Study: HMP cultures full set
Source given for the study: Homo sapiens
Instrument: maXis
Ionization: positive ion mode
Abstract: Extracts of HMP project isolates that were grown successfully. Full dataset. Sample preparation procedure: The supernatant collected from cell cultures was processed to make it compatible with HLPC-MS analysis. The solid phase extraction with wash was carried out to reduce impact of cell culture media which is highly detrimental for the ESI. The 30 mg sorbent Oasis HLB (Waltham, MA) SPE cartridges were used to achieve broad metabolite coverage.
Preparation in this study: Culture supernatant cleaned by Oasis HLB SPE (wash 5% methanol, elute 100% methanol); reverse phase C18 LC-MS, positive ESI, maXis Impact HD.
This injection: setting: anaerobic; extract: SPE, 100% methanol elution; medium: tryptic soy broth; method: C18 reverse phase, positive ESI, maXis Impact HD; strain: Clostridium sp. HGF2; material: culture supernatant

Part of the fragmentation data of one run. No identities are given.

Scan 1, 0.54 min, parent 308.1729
84.0829, int 2
86.0964, int 2
98.0589, int 5
125.0711, int 15
129.0987, int 2
136.0776, int 6
141.0677, int 2
154.0771, int 2
165.0564, int 3
166.0964, int 5
167.1201, int 14
195.1139, int 50
196.1137, int 6
244.1656, int 3
255.0580, int 2
269.0273, int 2
287.0324, int 2
308.1721, int 100

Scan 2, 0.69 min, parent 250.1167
84.0792, int 82
87.0530, int 55
110.0709, int 55
115.0904, int 52
120.0831, int 50
121.0435, int 64
124.0460, int 100
130.0686, int 55
131.0451, int 68
166.1045, int 82
168.9129, int 50
178.1293, int 57
193.0850, int 61
213.1089, int 66
216.9286, int 59
221.1260, int 61
223.1550, int 59
236.8785, int 59

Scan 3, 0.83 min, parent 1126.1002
146.0603, int 12
188.0710, int 79
189.0743, int 9
205.0977, int 100
206.1010, int 11
922.0104, int 40
923.0132, int 8

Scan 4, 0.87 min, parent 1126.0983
118.0651, int 3
146.0612, int 14
159.0905, int 5
188.0716, int 67
189.0741, int 10
205.0983, int 100
206.0993, int 16
247.9320, int 4
922.0054, int 37
923.0140, int 10

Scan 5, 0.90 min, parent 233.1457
84.0765, int 17
85.0836, int 9
101.0611, int 7
110.0719, int 100
116.0705, int 46
134.0950, int 8
147.0747, int 16
152.0136, int 9
162.9749, int 11
166.0606, int 76
178.1302, int 12
190.1200, int 26
197.0246, int 12
202.9666, int 8
207.1696, int 8
212.9521, int 11
220.0986, int 11
223.1557, int 24

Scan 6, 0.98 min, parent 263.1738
84.0468, int 15
86.0979, int 72
87.0432, int 13
94.9823, int 14
113.0579, int 18
118.0348, int 13
126.0503, int 19
129.1036, int 27
130.0818, int 13
140.0457, int 15
157.1369, int 100
158.1351, int 13
171.1031, int 15
185.1319, int 18
195.1143, int 15
206.1382, int 17
244.1610, int 31
245.0942, int 21

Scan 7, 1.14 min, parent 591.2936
84.0820, int 6
86.0994, int 6
110.0710, int 34
129.1025, int 5
178.1359, int 14
223.1564, int 21
224.1564, int 5
235.0902, int 5
244.1297, int 5
251.1517, int 17
302.1584, int 4
332.1460, int 34
333.1469, int 6
474.2520, int 6
474.7528, int 9
517.7650, int 7
582.2943, int 7
591.2957, int 100

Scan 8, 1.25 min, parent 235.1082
114.0448, int 19
120.0797, int 100
121.0853, int 16
128.0502, int 13
144.0818, int 21
145.0833, int 13
148.0736, int 11
161.0808, int 14
162.0883, int 14
164.9933, int 14
190.0807, int 19
192.0625, int 16
192.9779, int 16
203.9427, int 14
205.1004, int 12
207.1165, int 62
208.1106, int 11
235.1103, int 68

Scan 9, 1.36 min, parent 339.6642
84.0430, int 16
86.0986, int 9
110.0705, int 14
130.0458, int 20
147.0799, int 30
165.0807, int 15
189.0751, int 15
190.0616, int 39
191.0708, int 9
193.0669, int 12
217.0715, int 24
227.1025, int 13
235.0839, int 100
236.0901, int 17
244.1277, int 42
294.1202, int 21
304.1056, int 50
322.1154, int 39

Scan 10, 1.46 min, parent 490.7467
84.0826, int 5
110.0718, int 11
116.0738, int 15
120.0822, int 7
129.1029, int 9
176.1169, int 7
217.1364, int 5
226.1140, int 3
244.1298, int 6
245.1302, int 4
261.1276, int 4
303.1536, int 6
315.0619, int 3
341.1784, int 5
352.1791, int 4
360.6888, int 100
361.1888, int 32
361.6839, int 5

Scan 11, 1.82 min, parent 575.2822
83.0632, int 12
120.0793, int 36
127.0642, int 11
198.1168, int 11
213.1197, int 54
216.1261, int 16
217.0857, int 15
217.1341, int 40
244.1269, int 15
245.1305, int 24
268.1166, int 13
289.1942, int 11
329.2220, int 11
331.1614, int 42
332.1765, int 11
428.2158, int 45
572.5975, int 12
575.2868, int 100

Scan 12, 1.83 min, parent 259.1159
79.0545, int 11
84.0667, int 12
84.0794, int 11
95.0626, int 13
124.0414, int 13
125.0316, int 13
131.0025, int 12
132.0798, int 11
141.0511, int 11
154.0647, int 13
159.0100, int 17
172.0867, int 12
179.0725, int 15
180.1162, int 14
183.0945, int 11
198.9701, int 12
218.9837, int 12
259.1143, int 100

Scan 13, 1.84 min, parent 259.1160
84.9605, int 9
95.0560, int 8
116.0715, int 10
130.0921, int 9
141.0221, int 10
149.0170, int 8
166.0582, int 9
170.1091, int 9
176.2120, int 11
179.0320, int 12
194.1086, int 8
201.0699, int 8
201.1281, int 9
213.9852, int 8
222.0180, int 10
223.0502, int 10
233.1121, int 11
259.1172, int 100

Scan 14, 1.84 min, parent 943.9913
155.1513, int 8
179.0983, int 6
275.0629, int 7
306.9814, int 6
442.0025, int 8
452.4578, int 7
470.9807, int 6
480.8086, int 8
560.1279, int 8
577.8300, int 6
591.7905, int 6
607.5348, int 8
616.3765, int 7
653.7987, int 6
754.9793, int 7
756.3667, int 6
772.7622, int 7
943.9935, int 100

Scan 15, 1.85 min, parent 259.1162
84.0822, int 11
86.0984, int 24
114.0665, int 8
115.0520, int 10
116.0701, int 15
129.1048, int 16
132.0103, int 8
149.0144, int 8
184.1088, int 7
185.1294, int 8
194.9354, int 9
202.0285, int 7
213.0069, int 8
214.1631, int 9
219.1135, int 7
223.0501, int 10
227.1206, int 8
259.1166, int 100

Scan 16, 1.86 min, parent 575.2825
120.0816, int 28
199.1290, int 22
213.1238, int 71
214.1276, int 20
216.1011, int 25
216.1230, int 86
217.0815, int 26
217.1395, int 25
226.1171, int 16
245.1267, int 36
297.1791, int 15
307.1683, int 19
331.1602, int 44
428.2219, int 42
501.2588, int 15
547.2672, int 14
554.8382, int 13
575.2866, int 100

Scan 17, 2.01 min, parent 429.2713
86.0973, int 71
116.0688, int 17
130.0527, int 17
133.0649, int 22
169.1320, int 33
183.1100, int 20
183.1565, int 33
197.1280, int 94
211.1470, int 42
244.1292, int 42
296.1990, int 21
310.2102, int 21
312.1979, int 18
330.2012, int 82
349.1580, int 20
411.2634, int 18
420.2272, int 24
429.2734, int 100

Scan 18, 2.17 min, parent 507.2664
84.0810, int 15
110.0718, int 44
120.0790, int 4
129.1035, int 13
147.1132, int 5
155.0943, int 5
182.1135, int 4
244.1654, int 22
245.1680, int 4
248.1516, int 3
266.1620, int 6
371.6895, int 4
377.1942, int 5
395.2051, int 3
420.2166, int 4
420.7180, int 4
434.2112, int 4
507.2669, int 100

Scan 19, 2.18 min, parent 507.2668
84.0813, int 8
110.0721, int 45
129.1020, int 14
130.0862, int 7
138.0675, int 6
147.1146, int 9
213.1237, int 4
217.1326, int 6
226.1599, int 5
244.1669, int 36
245.1684, int 4
249.1370, int 4
266.1600, int 11
312.1540, int 6
395.2043, int 5
438.7358, int 4
498.2538, int 4
507.2651, int 100

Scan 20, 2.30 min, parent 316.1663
86.0962, int 6
104.0534, int 22
112.0871, int 13
141.1038, int 4
157.1089, int 4
183.1253, int 13
183.1494, int 6
188.0951, int 22
195.0781, int 5
200.1510, int 13
202.0912, int 7
213.0876, int 10
227.1129, int 4
229.1557, int 42
230.1582, int 6
255.1103, int 6
272.1358, int 100
273.1375, int 13

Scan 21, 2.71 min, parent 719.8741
120.0811, int 24
181.0988, int 9
195.1131, int 12
212.1410, int 10
226.1180, int 18
229.1533, int 8
276.1721, int 9
278.1492, int 11
296.1621, int 12
323.1723, int 21
326.2080, int 10
331.1628, int 28
395.2292, int 10
428.2145, int 100
429.2176, int 26
506.2718, int 9
554.7935, int 9
575.2833, int 9

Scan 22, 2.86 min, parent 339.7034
86.0979, int 27
116.0708, int 95
117.0755, int 9
120.0796, int 8
141.0738, int 7
157.0902, int 6
167.0736, int 8
168.0759, int 9
185.1093, int 22
195.0909, int 18
211.1450, int 5
212.1182, int 100
213.1223, int 9
223.0882, int 11
240.1191, int 9
280.1797, int 8
323.1564, int 6
325.1986, int 13

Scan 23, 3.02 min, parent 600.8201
86.0979, int 55
120.0787, int 20
136.0843, int 17
155.0827, int 22
183.1522, int 22
211.1473, int 17
227.1010, int 23
229.1564, int 56
230.1145, int 100
244.0971, int 22
244.1253, int 18
263.1297, int 19
266.1548, int 17
316.1660, int 19
337.2260, int 45
343.1619, int 49
383.2223, int 23
541.3124, int 17

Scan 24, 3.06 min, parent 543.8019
116.0688, int 76
120.0552, int 62
152.0684, int 27
154.1288, int 34
180.1048, int 32
223.1438, int 59
229.1538, int 71
233.1427, int 27
251.1332, int 28
261.1357, int 30
279.1337, int 40
297.2011, int 23
442.4826, int 39
451.4927, int 27
473.2767, int 25
498.4937, int 100
499.0034, int 32
507.4956, int 71

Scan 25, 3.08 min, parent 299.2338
95.0871, int 5
97.0197, int 5
123.0766, int 6
130.0878, int 14
152.0618, int 5
163.0760, int 5
164.0812, int 5
186.1508, int 6
187.1091, int 100
188.1138, int 8
222.9482, int 5
238.0018, int 6
268.0851, int 7
273.0689, int 6
275.0833, int 6
281.0968, int 5
283.0729, int 7
299.2359, int 73

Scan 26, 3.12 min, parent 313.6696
86.0975, int 33
116.0701, int 56
117.0721, int 12
133.0409, int 13
137.0715, int 9
160.0521, int 20
178.0603, int 100
179.0683, int 7
188.0442, int 23
201.1299, int 11
206.0573, int 54
207.0598, int 11
217.0691, int 13
231.0902, int 9
273.1359, int 98
274.1359, int 24
301.1299, int 76
302.1314, int 16

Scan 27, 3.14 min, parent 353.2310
101.0620, int 8
125.0719, int 10
135.0828, int 7
139.0674, int 7
151.0080, int 8
154.0655, int 7
168.1081, int 8
193.0863, int 7
224.9793, int 8
228.9739, int 8
231.0889, int 9
271.1143, int 9
309.1049, int 12
333.1407, int 10
337.0968, int 8
351.1881, int 15
351.2285, int 10
353.2324, int 100

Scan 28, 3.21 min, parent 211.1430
84.9625, int 11
86.0979, int 21
95.0844, int 15
98.0581, int 14
100.0837, int 9
112.0281, int 11
120.9787, int 10
125.0977, int 10
147.0938, int 13
148.1338, int 14
151.1053, int 8
165.0929, int 17
168.9469, int 13
179.0929, int 8
183.1495, int 25
188.0989, int 10
209.0340, int 11
211.1459, int 100

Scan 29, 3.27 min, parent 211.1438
86.0980, int 100
95.0845, int 31
98.0584, int 92
99.8733, int 33
101.0027, int 34
105.0690, int 34
107.0610, int 34
114.0919, int 30
122.0208, int 50
125.9846, int 67
143.9991, int 72
151.0837, int 52
152.1216, int 58
155.1398, int 36
165.9606, int 47
174.9728, int 50
183.1537, int 39
186.9713, int 42

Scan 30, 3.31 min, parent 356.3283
98.9786, int 4
100.0760, int 9
101.0796, int 3
109.1043, int 4
141.1012, int 3
182.9615, int 3
185.1160, int 4
217.0801, int 3
231.1335, int 3
235.1003, int 3
240.2373, int 16
240.2619, int 6
241.2373, int 4
265.9935, int 3
270.2054, int 4
333.0651, int 3
354.2965, int 4
356.3280, int 100

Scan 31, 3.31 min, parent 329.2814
119.0889, int 7
127.0758, int 5
136.0078, int 5
141.0218, int 6
154.0657, int 5
166.0638, int 7
192.9281, int 5
202.9472, int 5
214.1594, int 6
215.0852, int 5
240.2063, int 9
240.2344, int 100
241.2390, int 10
269.0039, int 7
269.2595, int 7
312.2489, int 6
327.1665, int 5
329.2829, int 87

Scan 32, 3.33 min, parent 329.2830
81.0778, int 5
85.0937, int 4
96.0899, int 4
100.0792, int 4
175.0220, int 5
183.1768, int 8
204.0619, int 4
240.1980, int 6
240.2343, int 100
241.2396, int 21
269.2615, int 4
277.2251, int 6
287.9100, int 3
293.2185, int 5
311.3597, int 3
312.2480, int 7
313.2576, int 4
329.2831, int 92

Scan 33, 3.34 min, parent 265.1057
103.0664, int 9
131.9763, int 7
140.9848, int 8
165.0424, int 8
174.9184, int 5
174.9981, int 11
179.0681, int 7
185.1046, int 8
187.0263, int 7
190.1332, int 7
204.1201, int 10
206.9711, int 5
209.0811, int 7
221.1635, int 8
247.1663, int 8
254.8780, int 7
263.1591, int 11
265.1052, int 100

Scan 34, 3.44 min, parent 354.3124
83.0878, int 2
97.0963, int 2
98.0658, int 2
99.0014, int 2
115.0877, int 11
126.9636, int 2
142.1352, int 2
176.9657, int 2
180.1030, int 3
185.1177, int 3
191.0274, int 2
240.2313, int 29
256.8941, int 2
276.0554, int 2
314.8611, int 2
319.0791, int 2
320.1508, int 2
354.3137, int 100

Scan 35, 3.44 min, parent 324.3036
109.1004, int 20
131.0034, int 7
207.0809, int 6
215.0688, int 5
233.0783, int 11
240.2328, int 39
241.2295, int 9
259.9363, int 7
262.9250, int 5
266.1550, int 7
272.0242, int 6
277.9115, int 5
282.9725, int 6
289.0982, int 6
291.1047, int 5
303.0542, int 6
307.0690, int 5
324.3009, int 100

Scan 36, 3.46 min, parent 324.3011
85.0686, int 8
95.0498, int 8
102.0628, int 7
109.1033, int 6
121.1043, int 9
131.9763, int 10
137.0895, int 7
139.0500, int 7
141.1301, int 8
169.9422, int 8
170.0942, int 8
185.1640, int 7
240.2322, int 70
264.1397, int 7
281.1262, int 7
283.0128, int 9
305.1864, int 7
324.2977, int 100

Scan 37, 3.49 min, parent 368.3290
83.0825, int 4
129.1030, int 9
151.1191, int 3
155.0596, int 3
173.1156, int 4
209.1130, int 3
221.0309, int 3
238.1223, int 4
240.2330, int 24
240.2628, int 4
251.0885, int 3
256.1203, int 3
289.1471, int 3
333.1092, int 4
336.1693, int 5
366.1941, int 4
366.2217, int 3
368.3279, int 100

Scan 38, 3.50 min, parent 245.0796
86.0624, int 12
97.1033, int 10
98.0625, int 6
115.0486, int 6
120.0780, int 19
151.1092, int 6
154.0695, int 12
169.0862, int 6
170.0873, int 6
172.9781, int 8
177.0095, int 12
178.0337, int 11
179.0284, int 11
185.9900, int 13
197.1081, int 7
220.9718, int 8
222.1010, int 6
245.0803, int 100

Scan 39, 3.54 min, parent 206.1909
76.0735, int 9
94.0678, int 10
105.0340, int 10
115.9567, int 12
143.9954, int 7
147.0910, int 9
182.0671, int 8
184.9696, int 10
194.0646, int 7
206.1933, int 100

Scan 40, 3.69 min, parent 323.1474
95.0151, int 4
95.0890, int 5
101.0555, int 4
110.0705, int 5
123.0864, int 5
123.1206, int 4
130.9978, int 4
232.1146, int 8
237.0068, int 5
244.0104, int 4
248.0037, int 4
262.1504, int 4
262.9944, int 4
267.1401, int 4
277.0919, int 5
284.9021, int 6
321.1510, int 7
323.1491, int 100

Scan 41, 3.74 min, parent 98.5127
77.9996, int 13
78.0096, int 13
85.0242, int 11
86.0230, int 10
87.0039, int 100
96.0103, int 21

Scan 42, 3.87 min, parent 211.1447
86.0967, int 7
125.0978, int 11
139.1327, int 4
151.0660, int 6
154.0768, int 13
166.0868, int 6
167.0134, int 5
168.9507, int 5
172.0126, int 10
176.9879, int 6
178.8299, int 6
194.1217, int 6
195.1215, int 5
197.0471, int 4
211.1416, int 100

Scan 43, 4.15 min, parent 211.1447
86.0950, int 15
95.0843, int 9
109.1032, int 8
120.9804, int 7
121.0329, int 11
143.9971, int 10
149.0121, int 11
150.0643, int 6
150.9715, int 6
154.0810, int 6
158.9741, int 5
158.9926, int 6
164.0622, int 9
167.1078, int 7
186.9830, int 8
189.0049, int 7
205.0401, int 10
211.1467, int 100

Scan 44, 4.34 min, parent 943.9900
107.9715, int 13
153.0652, int 9
178.9020, int 11
271.0602, int 9
282.1465, int 12
294.1746, int 15
299.0723, int 11
411.9054, int 11
479.3057, int 8
519.7836, int 10
555.9919, int 9
569.2503, int 9
724.1807, int 9
801.7761, int 8
843.0804, int 8
861.3984, int 12
891.9493, int 18
943.9955, int 100

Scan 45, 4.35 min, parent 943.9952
131.0003, int 9
152.8976, int 8
198.1353, int 7
304.8554, int 7
356.9816, int 8
383.0132, int 7
443.9102, int 10
478.8055, int 8
595.2306, int 6
641.8577, int 8
695.1609, int 8
822.7949, int 6
874.6773, int 8
904.8979, int 8
921.1208, int 8
922.6163, int 11
928.1271, int 9
943.9854, int 100

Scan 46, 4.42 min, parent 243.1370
107.0890, int 5
108.9594, int 6
128.0455, int 8
131.9748, int 4
147.0751, int 5
167.0788, int 6
173.0936, int 6
175.0290, int 8
186.9834, int 3
189.0052, int 6
197.0131, int 7
217.1254, int 4
243.1374, int 100

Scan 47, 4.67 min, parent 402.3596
95.0990, int 4
99.1187, int 5
109.1039, int 5
144.0144, int 4
197.0662, int 3
208.8121, int 4
235.1019, int 5
261.0196, int 4
279.1469, int 4
283.2641, int 100
284.2639, int 21
285.2722, int 9
287.1548, int 6
297.9359, int 3
347.9952, int 5
364.1839, int 4
377.9854, int 5
402.3611, int 87

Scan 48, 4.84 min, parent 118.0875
93.0381, int 5
94.9443, int 9
96.9848, int 4
98.0172, int 16
107.0234, int 9
112.9945, int 11
118.0857, int 100

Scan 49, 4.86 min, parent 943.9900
161.0023, int 7
162.0789, int 9
188.0708, int 6
215.1441, int 7
306.7950, int 8
366.0886, int 12
389.0912, int 6
413.9105, int 7
477.0012, int 7
536.9935, int 8
591.3893, int 7
652.8625, int 7
685.4366, int 7
756.5981, int 9
807.1875, int 8
872.9599, int 7
884.4993, int 8
943.9906, int 100

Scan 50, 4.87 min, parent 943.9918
139.0171, int 9
185.0798, int 9
293.1859, int 12
315.0389, int 9
315.9830, int 7
393.7608, int 9
418.9090, int 8
461.0009, int 9
565.1055, int 7
618.9099, int 9
631.8484, int 9
645.9072, int 10
656.7072, int 10
701.3173, int 9
723.1945, int 9
829.9030, int 11
862.4815, int 9
943.9925, int 100

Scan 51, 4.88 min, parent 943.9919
291.9159, int 5
319.0957, int 6
337.1066, int 7
380.8461, int 8
391.9141, int 7
411.1658, int 6
426.4890, int 8
441.0140, int 6
445.8769, int 8
492.9320, int 8
506.8133, int 6
709.6765, int 12
714.1124, int 5
762.8299, int 7
778.9188, int 5
788.8586, int 7
861.9409, int 9
943.9890, int 100

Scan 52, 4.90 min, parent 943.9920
151.9752, int 9
176.9816, int 7
206.8531, int 9
256.9289, int 7
270.9807, int 8
299.1241, int 7
322.1651, int 7
366.0756, int 8
384.1000, int 8
442.9348, int 7
455.0073, int 7
489.2639, int 8
530.9474, int 7
694.5906, int 12
833.5453, int 9
842.9849, int 7
941.3282, int 7
943.9921, int 100

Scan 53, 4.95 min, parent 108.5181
78.0005, int 58
84.0152, int 23
86.0055, int 31
87.0037, int 100
96.0077, int 50
99.9452, int 25
104.0132, int 15

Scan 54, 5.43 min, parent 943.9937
200.9038, int 12
243.0321, int 8
284.0057, int 11
344.1869, int 11
456.0292, int 10
462.9648, int 9
534.2080, int 9
549.6187, int 8
568.5165, int 12
572.9435, int 8
747.1489, int 8
787.3790, int 12
788.3696, int 8
800.8033, int 9
805.0270, int 8
858.9023, int 9
893.9504, int 9
943.9977, int 100

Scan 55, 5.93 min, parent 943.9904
141.0210, int 11
252.8754, int 9
309.2764, int 11
310.1725, int 11
320.0286, int 9
329.8792, int 9
334.1349, int 17
336.9618, int 12
362.0344, int 9
365.8517, int 10
408.8727, int 9
470.8345, int 11
479.9332, int 9
526.7820, int 10
689.1865, int 9
822.0780, int 10
834.0582, int 10
943.9933, int 100

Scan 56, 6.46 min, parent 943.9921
233.8539, int 6
356.8709, int 6
392.8435, int 11
398.9927, int 12
399.9025, int 8
525.5945, int 7
553.7843, int 6
608.6152, int 6
646.6497, int 7
659.0947, int 6
666.8877, int 10
710.6652, int 7
731.5106, int 8
739.6933, int 9
777.3612, int 8
910.9756, int 10
925.4786, int 11
943.9846, int 100

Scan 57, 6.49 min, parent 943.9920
113.0072, int 13
168.0398, int 14
172.9915, int 10
191.0356, int 7
237.8433, int 9
285.0078, int 11
309.9665, int 7
449.9836, int 10
452.0609, int 12
503.7332, int 9
516.8605, int 8
534.7740, int 10
627.8627, int 8
700.4095, int 7
772.8749, int 11
814.5696, int 7
879.5341, int 9
943.9860, int 100

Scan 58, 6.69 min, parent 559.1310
80.9466, int 5
212.0997, int 6
225.0634, int 5
225.9555, int 5
226.0654, int 5
247.9596, int 4
254.0757, int 6
278.0536, int 6
281.1513, int 6
284.8107, int 5
285.0190, int 5
302.2128, int 4
304.8438, int 4
306.1351, int 5
309.0938, int 5
373.1099, int 4
412.8452, int 7
559.1299, int 100

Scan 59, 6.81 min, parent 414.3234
115.0382, int 5
130.0512, int 100
154.0455, int 5
190.0718, int 54
194.9856, int 6
211.0770, int 6
216.9215, int 5
237.9848, int 6
239.2417, int 5
242.1740, int 46
258.1211, int 6
284.1902, int 5
302.1967, int 52
303.2078, int 14
340.8399, int 5
408.2173, int 6
412.2532, int 7
414.3269, int 64

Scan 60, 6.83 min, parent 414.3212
80.9466, int 7
126.0473, int 7
130.0498, int 100
143.0646, int 7
190.0710, int 60
215.9893, int 6
242.1744, int 74
267.0524, int 6
302.1217, int 11
302.1487, int 11
302.1998, int 51
308.1068, int 7
308.2996, int 8
309.7947, int 9
312.8926, int 6
384.1968, int 7
412.2309, int 7
414.3245, int 96

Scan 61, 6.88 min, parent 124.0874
115.9667, int 5
124.0875, int 100

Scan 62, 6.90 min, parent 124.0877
80.0475, int 8
83.0620, int 6
112.0379, int 8
113.9661, int 7
119.9584, int 8
124.0881, int 100

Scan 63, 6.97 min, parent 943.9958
125.0383, int 11
149.0987, int 11
184.8900, int 8
191.0319, int 6
293.0932, int 6
354.8093, int 7
362.9185, int 7
369.8646, int 7
374.2102, int 7
426.1057, int 8
441.9665, int 6
466.2347, int 8
532.9052, int 6
534.2836, int 7
702.5296, int 9
777.6964, int 8
901.3421, int 6
943.9929, int 100

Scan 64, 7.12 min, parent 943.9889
140.0655, int 10
184.8882, int 13
184.9685, int 9
212.9920, int 8
213.0370, int 16
281.2107, int 12
295.0988, int 9
344.9716, int 8
365.8175, int 11
425.0737, int 8
495.8985, int 8
505.6873, int 10
628.9390, int 17
686.6629, int 9
769.5087, int 10
807.7292, int 10
902.6752, int 8
943.9887, int 100

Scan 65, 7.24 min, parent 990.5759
98.9856, int 9
99.0427, int 6
104.9906, int 7
109.0310, int 6
110.0472, int 7
119.0887, int 9
154.0375, int 8
207.0089, int 31
225.0173, int 8
243.0266, int 49
256.2133, int 7
257.2300, int 7
316.0802, int 66
405.0701, int 20
478.1331, int 96
479.1348, int 24
716.8978, int 7
990.5723, int 100

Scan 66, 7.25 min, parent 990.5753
140.9983, int 6
174.0016, int 8
192.9881, int 4
207.0034, int 11
225.0094, int 6
243.0286, int 48
244.0344, int 4
259.0857, int 4
316.0787, int 63
317.0806, int 13
317.8871, int 4
318.0835, int 5
405.0779, int 30
478.1325, int 100
479.1105, int 7
479.1489, int 10
909.8301, int 5
990.5803, int 64

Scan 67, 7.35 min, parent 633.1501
140.9486, int 2
147.0553, int 4
206.9945, int 3
243.0900, int 2
244.8618, int 3
249.9728, int 2
285.0104, int 2
293.1146, int 2
299.0589, int 3
299.0848, int 2
300.0686, int 2
335.1519, int 2
355.0779, int 2
434.7516, int 2
471.8846, int 2
477.6711, int 2
631.4395, int 2
633.1536, int 100

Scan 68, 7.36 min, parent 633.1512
125.0311, int 7
191.9006, int 11
225.0407, int 11
225.0747, int 8
227.0524, int 9
261.0995, int 7
301.0553, int 6
303.0160, int 7
305.8154, int 8
357.0805, int 7
403.7379, int 9
418.7046, int 8
498.3288, int 7
533.3386, int 8
566.0659, int 11
599.3926, int 8
630.4825, int 7
633.1533, int 100

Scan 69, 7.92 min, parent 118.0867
75.9253, int 6
76.9299, int 12
93.9622, int 10
94.9407, int 10
118.0879, int 100

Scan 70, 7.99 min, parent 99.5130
88.0046, int 46
89.0050, int 29
97.0102, int 100

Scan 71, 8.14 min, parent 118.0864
76.9210, int 6
94.9469, int 12
104.9366, int 6
114.9810, int 7
118.0876, int 100

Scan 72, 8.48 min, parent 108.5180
80.9408, int 48
91.0575, int 73
97.0130, int 100
102.9589, int 55

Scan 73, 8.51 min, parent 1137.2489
225.0411, int 5
266.9957, int 6
281.0515, int 5
299.0707, int 9
300.0714, int 8
301.0603, int 5
355.0715, int 11
356.0717, int 8
359.0260, int 5
361.0407, int 6
371.1031, int 13
372.1042, int 7
373.0992, int 11
374.1074, int 7
429.0800, int 6
446.1107, int 7
1135.2472, int 78
1137.2550, int 100

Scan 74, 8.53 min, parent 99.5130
75.9362, int 12
87.0008, int 13
88.0105, int 41
97.0103, int 100
98.0070, int 9
